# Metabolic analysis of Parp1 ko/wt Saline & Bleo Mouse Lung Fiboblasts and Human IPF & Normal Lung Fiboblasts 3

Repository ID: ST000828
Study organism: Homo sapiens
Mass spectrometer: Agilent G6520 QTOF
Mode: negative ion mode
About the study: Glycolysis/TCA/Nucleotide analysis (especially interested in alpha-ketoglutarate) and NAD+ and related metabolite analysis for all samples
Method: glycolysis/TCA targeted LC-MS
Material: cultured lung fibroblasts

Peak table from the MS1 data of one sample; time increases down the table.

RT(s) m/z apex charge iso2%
1820 503.965 1.8e3 - -
1820 1174.220 1.8e3 - -
1820 757.973 1.7e3 - -
1820 263.053 1.7e3 - -
1820 1162.218 1.6e3 - -
1820 1010.021 1.6e3 - -
1820 909.996 1.5e3 - -
1820 962.992 1.5e3 - -
1820 1186.149 1.5e3 - -
1820 789.988 1.5e3 - -
1820 840.006 1.4e3 - -
1820 709.943 1.4e3 - -
1820 195.026 1.4e3 - -
1820 299.202 1.3e3 - -
1820 858.973 1.2e3 - -
1820 1078.115 1.2e3 - -
1820 197.060 1.2e3 - -
1820 1005.006 1.1e3 - -
1820 989.019 1.0e3 - -
1820 998.278 1.0e3 - -
1820 1015.985 9.7e2 - -
1820 129.092 8.7e2 - -
1820 677.977 8.2e2 - -
1820 267.230 7.6e2 - -
1821 284.266 2.8e3 - -
1821 152.931 2.5e3 - -
1821 715.973 2.2e3 - -
1821 265.147 2.0e3 - -
1821 83.011 1.8e3 - -
1821 269.246 1.7e3 - -
1821 115.075 1.7e3 - -
1821 155.007 1.5e3 - -
1821 204.971 1.5e3 - -
1821 325.182 1.4e3 - -
1821 181.007 1.4e3 - -
1821 1006.990 1.3e3 - -
1821 591.982 1.2e3 - -
1821 303.004 1.2e3 - -
1821 279.231 1.1e3 - -
1821 199.169 1.0e3 - -
1821 737.489 8.6e2 - -
1821 153.014 8.1e2 - -
1821 694.957 7.6e2 - -
1822 183.005 2.5e3 - -
1822 293.178 1.2e3 - -
1822 306.997 1.1e3 - -
1822 135.032 8.2e2 - -
1823 345.088 8.1e2 - -
1823 223.020 7.7e2 - -
1824 248.043 1.4e3 - -
1825 325.018 9.9e2 - -
1827 232.925 1.7e3 - -
1827 713.490 8.9e2 - -
1831 724.488 1.9e3 - -
1831 1007.999 1.8e3 - -
1831 121.032 1.2e3 - -
1831 469.940 8.3e2 - -
1831 269.241 8.2e2 - -
1831 968.992 8.0e2 - -
1832 171.102 1.3e3 - -
1833 176.895 1.3e3 - -
1834 174.954 8.0e2 - -
1835 116.970 1.3e3 - -
1837 339.029 7.6e2 - -
1838 265.143 9.2e2 - -
1839 208.070 1.7e3 - -
1843 725.499 1.6e3 - -
1843 176.894 1.3e3 - -
1844 195.905 1.6e3 - -
1844 174.990 1.0e3 - -
1844 417.073 8.0e2 - -
1847 711.974 9.2e2 - -
1847 269.239 7.6e2 - -
1849 345.092 8.0e2 - -
1849 150.935 7.7e2 - -
1849 288.908 7.7e2 - -
1850 297.149 7.8e2 - -
1850 272.880 7.6e2 - -
1853 999.025 8.3e2 - -
1853 726.504 8.3e2 - -
1854 325.013 9.6e2 - -
1855 263.056 1.0e3 - -
1855 199.168 7.8e2 - -
1857 712.484 1.2e3 - -
1859 357.931 8.0e2 - -
1860 112.984 8.4e2 - -
1861 345.088 9.1e2 - -
1861 685.604 8.4e2 - -
1862 143.106 1.4e3 - -
1863 152.935 9.2e2 - -
1865 253.217 1.3e3 - -
1865 177.039 8.9e2 - -
1865 174.954 8.5e2 - -
1869 711.474 1.2e3 - -
1870 684.603 1.5e3 - -
1871 715.973 8.4e2 - -
1872 299.002 8.6e2 - -
1873 269.244 7.8e2 - -
1873 357.926 7.7e2 - -
1875 196.903 8.1e2 - -
